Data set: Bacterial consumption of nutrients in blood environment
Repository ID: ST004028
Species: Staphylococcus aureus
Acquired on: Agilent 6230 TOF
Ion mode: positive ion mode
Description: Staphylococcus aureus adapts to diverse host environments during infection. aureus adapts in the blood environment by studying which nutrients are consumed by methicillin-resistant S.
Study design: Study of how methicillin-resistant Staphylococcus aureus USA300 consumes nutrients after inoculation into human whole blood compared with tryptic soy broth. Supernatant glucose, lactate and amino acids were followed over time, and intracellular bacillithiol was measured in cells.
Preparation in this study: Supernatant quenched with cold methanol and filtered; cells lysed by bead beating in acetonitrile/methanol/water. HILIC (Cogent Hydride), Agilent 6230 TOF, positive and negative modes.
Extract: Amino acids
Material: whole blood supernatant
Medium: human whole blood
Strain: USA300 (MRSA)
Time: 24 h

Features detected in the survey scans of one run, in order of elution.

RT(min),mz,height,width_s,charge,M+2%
2.62,275.073,7.8e3,20,-,-
2.62,539.338,7.8e3,23,-,-
2.63,226.121,1.5e4,11,-,-
2.63,135.109,1.3e4,45,-,-
2.63,540.229,7.3e3,8,-,-
2.63,450.309,6.6e3,25,-,-
2.65,137.053,3.1e4,12,-,-
2.65,130.090,2.3e4,74,-,-
2.65,216.197,1.9e4,79,-,-
2.65,226.181,1.1e4,111,-,-
2.65,174.145,8.0e3,30,-,-
2.67,216.100,3.6e4,17,-,-
2.67,186.059,1.8e4,10,-,-
2.67,229.120,1.0e4,4,-,-
2.67,115.088,9.7e3,68,-,-
2.67,718.352,9.3e3,112,-,-
2.67,213.123,9.1e3,8,-,-
2.67,483.404,9.0e3,44,-,-
2.67,245.984,6.4e3,11,-,-
2.68,227.179,3.2e4,11,-,-
2.68,120.047,9.5e3,7,-,-
2.68,356.319,8.5e3,7,-,-
2.68,225.100,8.1e3,8,-,-
2.68,636.424,6.3e3,57,-,-
2.70,224.001,2.6e4,12,-,-
2.70,300.269,1.4e4,13,-,-
2.70,565.574,1.3e4,118,-,-
2.70,377.191,6.7e3,7,-,-
2.72,148.005,2.6e4,14,-,-
2.72,376.056,1.9e4,8,-,-
2.72,398.037,1.7e4,8,-,-
2.72,523.052,1.5e4,8,-,-
2.72,273.022,1.2e4,10,-,-
2.72,501.072,1.0e4,6,-,-
2.72,245.121,9.3e3,10,-,-
2.72,773.084,8.9e3,5,-,-
2.72,151.116,6.9e3,11,-,-
2.72,414.038,6.7e3,6,-,-
2.73,196.086,3.2e4,9,-,-
2.73,189.034,1.4e4,9,-,-
